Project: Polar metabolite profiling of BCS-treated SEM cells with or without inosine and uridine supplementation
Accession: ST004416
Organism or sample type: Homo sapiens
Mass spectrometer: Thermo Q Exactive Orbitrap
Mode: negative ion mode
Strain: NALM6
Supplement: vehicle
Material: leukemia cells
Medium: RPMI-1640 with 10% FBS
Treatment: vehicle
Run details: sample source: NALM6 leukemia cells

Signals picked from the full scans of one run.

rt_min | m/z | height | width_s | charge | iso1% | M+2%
2.23 | 227.129 | 2.2e5 | 30 | - | - | -
2.25 | 289.980 | 2.6e5 | 20 | - | - | -
2.25 | 88.004 | 2.0e5 | 11 | - | - | -
2.27 | 214.146 | 1.7e6 | 8 | 1 | 13 | -
2.27 | 171.104 | 8.5e5 | 17 | - | - | -
2.27 | 256.156 | 3.6e5 | 8 | - | - | -
2.27 | 257.140 | 3.2e5 | 9 | - | - | -
2.27 | 211.135 | 2.2e5 | 14 | - | - | -
2.27 | 213.150 | 2.2e5 | 23 | - | - | -
2.27 | 242.020 | 1.8e5 | 8 | - | - | -
2.29 | 115.078 | 1.4e6 | 8 | - | - | -
2.29 | 241.145 | 8.1e5 | 9 | - | - | -
2.29 | 258.171 | 5.8e5 | 18 | - | - | -
2.29 | 173.119 | 5.4e5 | 15 | - | - | -
2.29 | 243.160 | 4.7e5 | 10 | - | - | -
2.29 | 183.104 | 4.1e5 | 7 | - | - | -
2.29 | 209.010 | 3.5e5 | 9 | - | - | -
2.29 | 241.085 | 3.4e5 | 8 | - | - | -
2.29 | 423.051 | 3.3e5 | 14 | - | - | -
2.29 | 199.098 | 2.9e5 | 25 | - | - | -
2.29 | 379.054 | 2.8e5 | 6 | - | - | -
2.29 | 806.595 | 2.4e5 | 33 | - | - | -
2.29 | 837.552 | 1.8e5 | 9 | - | - | -
2.29 | 724.529 | 1.7e5 | 6 | - | - | -
2.29 | 484.306 | 1.5e5 | 9 | - | - | -
2.31 | 165.042 | 7.3e5 | 18 | - | - | -
2.31 | 274.003 | 6.9e5 | 18 | - | - | -
2.31 | 152.986 | 5.8e5 | 22 | - | - | -
2.31 | 201.983 | 1.9e5 | 13 | - | - | -
2.33 | 515.981 | 3.1e5 | 8 | - | - | -
2.33 | 845.580 | 2.6e5 | 17 | - | - | -
2.33 | 248.080 | 2.5e5 | 17 | - | - | -
2.33 | 615.026 | 2.5e5 | 13 | - | - | -
2.33 | 884.542 | 2.1e5 | 10 | - | - | -
2.33 | 294.179 | 2.0e5 | 29 | - | - | -
2.33 | 775.551 | 1.7e5 | 10 | - | - | -
2.33 | 267.160 | 1.3e5 | 6 | - | - | -
2.35 | 416.947 | 3.4e5 | 11 | - | - | -
2.35 | 157.088 | 3.3e5 | 16 | - | - | -
2.35 | 764.528 | 3.2e5 | 14 | - | - | -
2.35 | 768.555 | 3.1e5 | 17 | - | - | -
2.35 | 153.024 | 3.0e5 | 6 | - | - | -
2.35 | 207.013 | 2.9e5 | 11 | - | - | -
2.35 | 870.591 | 2.5e5 | 32 | - | - | -
2.35 | 121.078 | 1.8e5 | 23 | - | - | -
2.35 | 298.156 | 1.5e5 | 22 | - | - | -
2.37 | 199.976 | 1.8e6 | 13 | - | - | -
2.37 | 661.057 | 1.4e6 | 15 | 1 | 37 | -
2.37 | 135.031 | 1.1e6 | 16 | - | - | -
2.37 | 279.992 | 1.0e6 | 11 | - | - | -
2.37 | 197.013 | 4.3e5 | 9 | - | - | -
2.37 | 202.109 | 3.4e5 | 10 | - | - | -
2.37 | 185.083 | 3.1e5 | 32 | - | - | -
2.38 | 277.029 | 1.7e6 | 9 | 1 | 12 | -
2.38 | 623.981 | 7.9e5 | 9 | - | - | -
2.38 | 141.984 | 7.5e5 | 10 | - | - | -
2.38 | 201.974 | 7.3e5 | 9 | - | - | -
2.38 | 237.052 | 6.1e5 | 14 | - | - | -
2.38 | 126.997 | 5.9e5 | 8 | - | - | -
2.38 | 206.005 | 5.8e5 | 13 | - | - | -
2.38 | 165.068 | 5.5e5 | 10 | - | - | -
2.38 | 176.036 | 3.8e5 | 7 | - | - | -
2.38 | 560.992 | 3.7e5 | 7 | - | - | -
2.38 | 503.981 | 3.3e5 | 25 | - | - | -
2.38 | 812.547 | 3.2e5 | 9 | - | - | -
2.38 | 143.981 | 3.2e5 | 7 | - | - | -
2.38 | 78.225 | 2.1e5 | 9 | - | - | -
2.38 | 225.928 | 1.7e5 | 15 | - | - | -
2.38 | 153.947 | 1.1e5 | 15 | - | - | -
2.40 | 350.013 | 4.0e5 | 22 | - | - | -
2.40 | 96.970 | 3.3e5 | 30 | - | - | -
2.40 | 232.024 | 2.5e5 | 10 | - | - | -
2.40 | 187.099 | 2.3e5 | 8 | - | - | -
2.42 | 364.990 | 1.8e6 | 21 | - | - | -
2.42 | 125.989 | 1.2e6 | 10 | - | - | -
2.42 | 378.974 | 5.8e5 | 16 | - | - | -
2.42 | 121.042 | 5.3e5 | 22 | - | - | -
2.42 | 153.993 | 3.7e5 | 22 | - | - | -
2.42 | 127.986 | 3.6e5 | 10 | - | - | -
2.42 | 200.130 | 2.9e5 | 16 | - | - | -
2.42 | 379.046 | 2.7e5 | 12 | - | - | -
2.42 | 193.016 | 2.3e5 | 9 | - | - | -
2.42 | 200.980 | 2.0e5 | 7 | - | - | -
2.42 | 221.155 | 1.7e5 | 12 | - | - | -
2.44 | 179.057 | 3.0e5 | 29 | - | - | -
2.44 | 191.021 | 2.2e5 | 31 | - | - | -
2.44 | 131.073 | 1.9e5 | 8 | - | - | -
2.44 | 774.546 | 1.9e5 | 26 | - | - | -
2.44 | 880.975 | 1.7e5 | 10 | - | - | -
2.44 | 156.002 | 1.7e5 | 17 | - | - | -
2.44 | 185.113 | 1.4e5 | 12 | - | - | -
2.44 | 167.109 | 1.2e5 | 13 | - | - | -
2.46 | 211.098 | 3.4e5 | 37 | - | - | -
2.46 | 166.016 | 2.6e5 | 43 | - | - | -
2.46 | 154.997 | 2.2e5 | 9 | - | - | -
2.46 | 872.607 | 2.0e5 | 6 | - | - | -
2.46 | 394.978 | 1.9e5 | 9 | - | - | -
2.46 | 807.599 | 1.6e5 | 18 | - | - | -
2.46 | 94.995 | 1.5e5 | 13 | - | - | -
2.46 | 790.538 | 1.5e5 | 15 | - | - | -
